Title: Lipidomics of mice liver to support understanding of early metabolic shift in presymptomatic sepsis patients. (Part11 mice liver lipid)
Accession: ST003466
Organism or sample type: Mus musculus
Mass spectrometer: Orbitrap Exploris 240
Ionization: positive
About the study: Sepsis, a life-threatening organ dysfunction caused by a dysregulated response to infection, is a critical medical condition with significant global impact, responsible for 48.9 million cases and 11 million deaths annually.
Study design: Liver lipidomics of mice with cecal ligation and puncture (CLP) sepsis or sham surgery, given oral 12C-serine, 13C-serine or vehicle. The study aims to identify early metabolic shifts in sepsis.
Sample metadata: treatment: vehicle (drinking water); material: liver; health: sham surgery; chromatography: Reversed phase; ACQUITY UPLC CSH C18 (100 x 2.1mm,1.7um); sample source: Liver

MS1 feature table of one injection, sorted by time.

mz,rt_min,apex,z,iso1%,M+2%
825.557,9.79,4.2e5,-,-,-
786.696,9.79,3.9e5,-,-,-
890.281,9.79,3.7e5,-,-,-
926.268,9.79,3.0e5,-,-,-
899.496,9.79,2.6e5,-,-,-
918.116,9.79,2.3e5,-,-,-
242.121,9.79,2.2e5,-,-,-
892.284,9.80,3.1e5,-,-,-
930.548,9.80,2.7e5,-,-,-
952.525,9.80,2.5e5,-,-,-
896.560,9.80,2.3e5,-,-,-
228.105,9.80,2.2e5,-,-,-
283.175,9.80,1.9e5,-,-,-
858.598,9.82,1.4e6,-,-,-
960.454,9.82,1.6e5,-,-,-
610.185,9.82,1.5e5,-,-,-
922.217,9.83,1.7e6,1,78,73
936.232,9.83,6.4e5,1,86,81
950.248,9.83,6.1e5,1,86,81
891.285,9.83,2.3e5,-,-,-
860.608,9.83,2.1e5,-,-,-
920.565,9.83,1.8e5,-,-,-
915.117,9.84,3.6e5,1,77,81
1045.204,9.84,2.9e5,-,-,-
371.240,9.85,4.9e5,-,-,-
836.528,9.85,2.3e5,-,-,-
274.274,9.85,2.1e5,-,-,-
653.452,9.85,2.1e5,-,-,-
899.138,9.85,1.7e5,-,-,-
900.140,9.85,1.5e5,-,-,-
610.540,9.86,1.8e5,-,-,-
603.439,9.87,5.7e5,1,35,-
582.509,9.87,4.7e5,1,40,-
702.545,9.87,2.0e5,1,53,-
1044.202,9.88,2.4e5,-,-,-
1046.204,9.89,2.6e5,1,66,-
637.480,9.89,1.6e5,-,-,-
587.465,9.90,6.3e5,1,36,11
815.215,9.90,1.5e5,1,65,63
350.893,9.91,2.3e5,-,-,-
440.358,9.91,1.5e5,-,-,-
288.922,9.94,2.8e5,-,-,-
214.918,9.94,2.4e5,-,-,-
282.905,9.95,3.1e5,-,-,-
848.615,10.01,6.4e5,-,-,-
354.285,10.01,2.2e5,-,-,-
258.097,10.02,2.4e5,-,-,-
665.458,10.02,1.6e5,-,-,-
586.522,10.03,1.7e5,-,-,-
844.653,10.05,6.6e5,1,73,-
1000.513,10.05,3.7e5,-,-,-
227.451,10.05,2.5e5,-,-,-
849.620,10.06,5.2e5,-,-,-
848.558,10.06,4.4e5,-,-,-
939.541,10.07,7.3e5,-,-,-
820.615,10.07,4.2e5,-,-,-
922.515,10.07,3.8e5,-,-,-
839.569,10.08,1.4e6,-,-,-
877.573,10.08,1.3e6,1,28,-
874.068,10.08,7.5e5,-,-,-
907.556,10.08,7.3e5,-,-,-
1241.351,10.08,6.9e5,-,-,-
892.545,10.08,6.8e5,-,-,-
1203.385,10.08,4.7e5,-,-,-
841.581,10.08,4.7e5,-,-,-
1198.375,10.09,1.1e6,2,143,-
203.086,10.09,1.1e6,-,-,-
1239.874,10.09,7.9e5,-,-,-
794.606,10.09,5.8e5,-,-,-
894.563,10.09,5.6e5,-,-,-
1241.861,10.09,4.9e5,-,-,-
848.057,10.09,4.4e5,-,-,-
1267.364,10.09,4.3e5,-,-,-
227.448,10.09,4.2e5,-,-,-
723.533,10.09,3.1e5,-,-,-
1233.363,10.10,9.9e5,-,-,-
859.691,10.10,8.0e5,1,53,-
872.559,10.10,5.7e5,-,-,-
1248.369,10.10,5.2e5,2,126,-
1263.353,10.10,5.0e5,2,136,-
904.546,10.10,4.2e5,-,-,-
834.552,10.10,3.7e5,2,114,-
873.561,10.11,7.9e5,-,-,-
943.564,10.11,7.2e5,-,-,-
1202.883,10.11,6.0e5,-,-,-
816.568,10.11,5.6e5,-,-,-
748.587,10.11,5.3e5,-,-,-
1006.526,10.11,4.2e5,-,-,-
1190.389,10.12,1.3e6,2,151,-
1191.888,10.12,9.6e5,-,-,-
1200.378,10.12,6.9e5,-,-,-
1240.357,10.12,6.4e5,2,136,-
855.575,10.12,5.5e5,-,-,-
1233.870,10.12,5.3e5,-,-,-
868.544,10.12,5.2e5,1,75,-
854.575,10.12,5.2e5,-,-,-
958.532,10.12,4.8e5,-,-,-
1214.885,10.12,4.8e5,-,-,-
477.756,10.12,3.9e5,-,-,-
984.234,10.13,1.4e6,1,98,97
840.068,10.13,1.2e6,-,-,-
1201.378,10.13,1.0e6,2,128,-
1232.364,10.13,8.2e5,2,112,-
971.560,10.13,5.8e5,-,-,-
791.614,10.13,5.7e5,-,-,-
860.522,10.13,3.9e5,-,-,-
1224.375,10.14,1.7e6,-,-,-
412.778,10.14,1.5e6,2,58,-
942.560,10.14,1.4e6,-,-,-
871.559,10.14,1.3e6,-,-,-
938.538,10.14,1.1e6,-,-,-
840.570,10.14,5.7e5,-,-,-
1266.354,10.14,5.2e5,2,103,-
1192.383,10.14,4.5e5,-,-,-
1226.879,10.14,4.5e5,-,-,-
242.121,10.14,2.6e5,-,-,-
866.542,10.15,8.7e5,1,78,-
1013.263,10.15,7.0e5,1,66,-
874.571,10.15,7.0e5,-,-,-
799.092,10.15,6.2e5,-,-,-
944.563,10.15,5.7e5,-,-,-
928.530,10.15,5.5e5,-,-,-
856.584,10.15,3.3e5,-,-,-
570.456,10.15,3.0e5,-,-,-
864.533,10.15,2.7e5,-,-,-
893.559,10.17,7.7e5,-,-,-
906.549,10.17,6.3e5,-,-,-
807.575,10.17,3.7e5,-,-,-
970.556,10.18,1.1e6,-,-,-
468.389,10.18,2.8e5,-,-,-
227.451,10.18,1.8e5,-,-,-
850.572,10.20,2.6e5,-,-,-
496.421,10.20,2.1e5,-,-,-
476.307,10.20,1.7e5,-,-,-
354.285,10.21,1.6e5,-,-,-
610.185,10.21,1.6e5,-,-,-
686.573,10.23,1.2e6,1,62,11
344.228,10.23,1.5e5,-,-,-
282.905,10.24,3.5e5,-,-,-
700.588,10.25,4.6e5,1,53,25
1103.267,10.25,2.0e5,1,58,-
1072.232,10.26,2.3e5,1,95,-
1044.203,10.28,1.2e6,1,102,94
1100.267,10.28,3.7e5,1,81,79
214.918,10.29,2.6e5,-,-,-
350.893,10.30,2.8e5,-,-,-
220.935,10.30,1.5e5,-,-,-
288.922,10.31,2.5e5,-,-,-
653.453,10.36,2.7e5,-,-,-
864.461,10.36,1.8e5,-,-,-
1104.168,10.36,1.7e5,-,-,-
371.240,10.37,7.8e5,1,25,-
880.505,10.37,2.2e5,1,65,-
760.236,10.37,1.9e5,-,-,-
797.053,10.37,1.9e5,-,-,-
968.475,10.37,1.4e5,-,-,-
870.600,10.38,5.2e5,-,-,-
802.283,10.38,3.5e5,1,81,-
942.477,10.38,3.4e5,-,-,-
855.150,10.38,3.0e5,1,74,70
632.525,10.38,2.3e5,-,-,-
833.586,10.38,2.2e5,-,-,-
826.558,10.38,1.9e5,-,-,-
553.407,10.38,1.7e5,-,-,-
616.464,10.38,1.6e5,-,-,-
954.281,10.38,1.5e5,-,-,-
712.586,10.40,6.4e5,1,63,-
637.560,10.40,4.6e5,-,-,-
860.238,10.40,3.7e5,-,-,-
338.342,10.40,2.1e5,-,-,-
387.215,10.40,1.8e5,-,-,-
843.477,10.40,1.5e5,-,-,-
718.575,10.41,1.2e6,1,47,-
705.486,10.41,8.1e5,-,-,-
813.521,10.41,8.0e5,-,-,-
876.267,10.41,7.7e5,1,76,58
837.618,10.41,4.3e5,-,-,-
1201.770,10.41,4.1e5,-,-,-
637.481,10.41,3.0e5,-,-,-
438.379,10.41,2.5e5,-,-,-
987.235,10.41,2.4e5,-,-,-
926.258,10.41,2.2e5,-,-,-
651.574,10.41,2.1e5,-,-,-
910.485,10.41,1.9e5,-,-,-
424.363,10.41,1.6e5,-,-,-
689.513,10.42,1.2e6,1,57,-
890.280,10.42,5.4e5,1,85,63
832.580,10.42,5.0e5,-,-,-
828.492,10.42,3.4e5,-,-,-
508.582,10.42,2.9e5,-,-,-
838.522,10.42,2.2e5,-,-,-
1202.268,10.42,2.2e5,-,-,-
758.571,10.43,1.1e6,1,57,-
636.556,10.43,8.9e5,-,-,-
843.648,10.43,5.0e5,-,-,-
784.584,10.43,4.4e5,-,-,-
871.600,10.43,3.4e5,-,-,-
904.470,10.43,3.1e5,-,-,-
350.254,10.43,2.1e5,-,-,-
537.535,10.43,1.5e5,-,-,-
